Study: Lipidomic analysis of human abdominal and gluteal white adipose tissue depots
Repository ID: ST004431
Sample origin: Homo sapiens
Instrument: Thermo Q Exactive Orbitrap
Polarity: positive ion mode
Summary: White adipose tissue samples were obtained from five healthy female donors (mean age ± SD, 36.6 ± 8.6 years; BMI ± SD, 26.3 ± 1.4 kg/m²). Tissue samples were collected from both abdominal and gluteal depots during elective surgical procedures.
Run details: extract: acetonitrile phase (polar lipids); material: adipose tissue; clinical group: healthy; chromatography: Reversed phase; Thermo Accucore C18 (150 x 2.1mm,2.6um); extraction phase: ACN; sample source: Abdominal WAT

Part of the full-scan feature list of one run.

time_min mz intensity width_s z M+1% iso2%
4.42 368.220 7.2e4 104 - - -
4.46 579.428 5.2e5 29 2 60 -
4.46 256.264 3.5e5 16 - - -
4.46 521.383 6.4e4 29 - - -
4.51 557.415 5.1e5 29 2 68 -
4.51 560.873 6.5e4 117 - - -
4.51 342.301 6.5e4 58 - - -
4.51 374.064 5.0e4 59 - - -
4.55 282.280 4.1e5 11 - - -
4.55 788.508 2.5e5 11 - - -
4.55 793.463 2.4e5 13 - - -
4.55 550.388 1.2e5 11 - - -
4.55 545.462 5.5e4 69 - - -
4.55 269.175 5.4e4 24 - - -
4.60 546.354 5.5e5 16 1 29 -
4.60 535.402 5.0e5 27 2 58 -
4.60 400.380 1.6e5 21 - - -
4.60 314.306 1.4e5 13 - - -
4.60 390.323 6.5e4 37 - - -
4.60 261.112 5.7e4 67 - - -
4.60 372.348 5.0e4 19 - - -
4.60 615.487 4.7e4 21 - - -
4.64 513.389 4.3e5 27 2 57 -
4.64 363.293 3.3e5 112 1 26 -
4.64 270.280 2.9e5 16 - - -
4.64 488.359 4.6e4 27 - - -
4.69 364.343 3.9e5 11 - - -
4.69 491.375 3.6e5 32 2 62 -
4.69 347.316 2.5e5 11 - - -
4.69 458.421 2.4e5 11 - - -
4.69 384.312 1.4e5 13 - - -
4.69 421.335 1.3e5 88 - - -
4.69 964.715 7.3e4 11 - - -
4.69 470.351 6.8e4 24 - - -
4.69 516.392 5.9e4 51 - - -
4.73 259.170 4.7e5 11 - - -
4.73 1146.698 4.7e5 11 1 72 -
4.73 712.455 1.8e5 13 - - -
4.73 393.291 1.7e5 19 - - -
4.73 776.498 8.5e4 74 - - -
4.73 773.486 7.7e4 53 - - -
4.73 287.149 7.6e4 29 - - -
4.73 835.587 7.2e4 32 - - -
4.73 582.403 6.2e4 11 - - -
4.77 469.363 2.4e5 21 2 48 -
4.77 920.690 1.1e5 35 - - -
4.77 257.100 5.5e4 24 - - -
4.82 303.290 2.7e5 13 - - -
4.82 876.663 1.1e5 40 - - -
4.82 325.272 1.1e5 32 - - -
4.82 420.297 6.6e4 64 - - -
4.86 658.489 4.8e5 8 - - -
4.86 409.311 3.9e5 11 - - -
4.86 428.329 2.3e5 13 - - -
4.86 447.349 1.3e5 83 - - -
4.86 385.235 7.9e4 90 - - -
4.91 424.898 1.8e5 491 - - -
4.91 832.637 1.6e5 16 - - -
4.91 577.746 9.0e4 48 3 101 -
4.91 482.856 6.0e4 40 - - -
4.95 548.395 2.3e5 24 3 72 -
4.95 788.610 1.9e5 21 - - -
4.95 813.575 1.3e5 37 2 79 -
4.95 563.070 1.2e5 51 3 90 -
4.95 356.279 1.2e5 61 - - -
4.95 510.437 9.9e4 32 - - -
4.95 836.089 8.2e4 16 - - -
4.95 592.420 6.2e4 24 - - -
4.95 336.129 5.3e4 101 - - -
5.00 950.612 4.7e5 11 1 61 -
5.00 373.900 7.3e4 104 - - -
5.00 490.376 5.9e4 27 - - -
5.04 830.554 5.4e5 11 1 49 21
5.04 533.719 2.0e5 43 3 75 -
5.04 744.584 1.9e5 19 - - -
5.04 792.063 1.7e5 48 - - -
5.04 466.411 1.1e5 64 - - -
5.04 399.359 8.4e4 11 - - -
5.04 337.217 6.8e4 40 - - -
5.04 277.129 6.6e4 101 - - -
5.08 340.394 4.9e5 58 1 23 -
5.08 769.548 3.1e5 45 2 80 -
5.08 519.044 1.7e5 61 3 126 -
5.08 431.385 1.5e5 40 - - -
5.08 408.310 1.4e5 72 - - -
5.08 981.582 1.4e5 13 - - -
5.08 788.544 6.8e4 29 - - -
5.08 372.067 6.2e4 117 - - -
5.13 458.421 5.3e5 13 1 29 -
5.13 747.535 4.6e5 48 2 83 -
5.13 504.369 2.4e5 24 3 52 -
5.13 700.558 2.3e5 21 - - -
5.13 339.289 8.0e4 131 - - -
5.17 379.236 2.7e5 29 - - -
5.17 447.223 1.1e5 26 - - -
5.17 395.389 8.1e4 16 - - -
5.17 322.186 6.8e4 104 - - -
5.22 656.531 1.8e5 13 - - -
5.22 432.241 5.7e4 19 - - -
5.26 510.393 2.6e5 13 - - -
